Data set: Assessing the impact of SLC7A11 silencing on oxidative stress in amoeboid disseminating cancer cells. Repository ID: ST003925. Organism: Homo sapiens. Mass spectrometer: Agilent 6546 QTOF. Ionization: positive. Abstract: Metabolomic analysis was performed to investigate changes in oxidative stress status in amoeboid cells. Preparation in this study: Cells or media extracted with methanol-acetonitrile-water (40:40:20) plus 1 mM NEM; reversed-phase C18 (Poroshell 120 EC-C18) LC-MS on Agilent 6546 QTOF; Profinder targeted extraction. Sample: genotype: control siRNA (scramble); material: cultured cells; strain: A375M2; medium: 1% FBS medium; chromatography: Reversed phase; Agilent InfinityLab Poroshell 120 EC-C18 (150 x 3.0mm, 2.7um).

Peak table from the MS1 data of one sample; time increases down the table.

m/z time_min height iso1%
304.886 8.74 8.2e3 -
827.759 8.74 7.7e3 -
218.910 8.74 7.6e3 -
436.821 8.76 4.9e3 -
414.839 8.78 1.3e4 -
134.099 8.78 6.4e3 -
626.769 8.78 6.3e3 -
410.817 8.78 6.1e3 -
255.096 8.78 5.9e3 -
604.796 8.78 5.8e3 -
376.892 8.79 2.3e4 -
180.929 8.79 1.9e4 -
249.156 8.79 1.9e4 -
298.869 8.79 1.9e4 -
109.943 8.79 9.3e3 -
227.174 8.79 6.6e3 -
396.890 8.79 5.8e3 -
632.793 8.79 5.5e3 -
552.855 8.79 4.9e3 -
117.931 8.81 1.0e4 -
510.826 8.81 5.7e3 -
224.905 8.81 5.0e3 -
566.843 8.83 9.4e3 -
372.870 8.83 7.6e3 -
380.868 8.83 6.0e3 -
224.885 8.83 5.7e3 -
418.867 8.83 5.3e3 -
590.801 8.84 6.8e3 -
352.873 8.84 5.1e3 -
118.946 8.86 5.9e3 -
829.916 8.88 9.9e3 90
588.823 8.88 8.1e3 -
859.241 8.88 8.1e3 62
1023.096 8.88 7.2e3 50
1028.098 8.88 6.4e3 -
995.692 8.88 5.6e3 -
856.580 8.88 5.3e3 114
852.586 8.88 5.3e3 74
711.789 8.88 4.9e3 -
296.916 8.88 4.9e3 -
988.509 8.89 2.6e4 -
823.258 8.89 2.5e4 78
988.709 8.89 1.8e4 -
705.795 8.89 1.8e4 46
617.949 8.89 1.5e4 41
852.919 8.89 1.5e4 -
706.653 8.89 1.4e4 -
618.074 8.89 1.4e4 -
617.824 8.89 1.3e4 68
1023.301 8.89 1.2e4 -
987.708 8.89 1.2e4 -
852.751 8.89 1.1e4 111
830.084 8.89 1.1e4 -
853.254 8.89 1.0e4 -
1023.500 8.89 8.6e3 -
992.507 8.89 7.9e3 -
711.643 8.89 7.5e3 -
1234.881 8.89 7.5e3 91
1023.701 8.89 7.2e3 -
1234.637 8.89 7.0e3 119
992.705 8.89 6.7e3 -
1031.090 8.89 6.4e3 -
830.423 8.89 6.0e3 -
992.299 8.89 6.0e3 -
1027.897 8.89 5.7e3 -
1023.903 8.89 5.1e3 -
995.898 8.89 5.0e3 -
618.198 8.91 1.0e4 -
995.496 8.91 7.5e3 -
859.079 8.91 7.4e3 118
1031.286 8.91 7.0e3 -
1031.493 8.91 4.9e3 -
268.915 8.93 5.4e3 -
398.874 8.94 1.4e4 -
236.887 8.96 5.5e3 -
205.473 8.96 5.1e3 -
321.129 8.98 6.1e3 -
551.045 8.98 6.1e3 -
166.017 8.99 1.3e4 -
396.896 8.99 1.3e4 -
150.039 8.99 1.2e4 -
144.088 8.99 8.5e3 -
425.989 8.99 8.5e3 -
613.899 8.99 8.0e3 -
1013.115 8.99 6.1e3 -
159.100 8.99 5.3e3 -
127.066 9.01 1.0e4 -
246.026 9.01 1.0e4 -
475.971 9.01 9.4e3 -
396.884 9.01 8.4e3 -
409.942 9.01 6.7e3 -
169.065 9.01 6.5e3 34
387.963 9.01 5.6e3 -
153.057 9.01 5.2e3 -
110.014 9.01 5.0e3 -
135.970 9.03 2.6e4 -
152.055 9.03 2.1e4 -
196.036 9.03 1.9e4 10
569.933 9.03 1.6e4 23
164.001 9.03 1.5e4 -
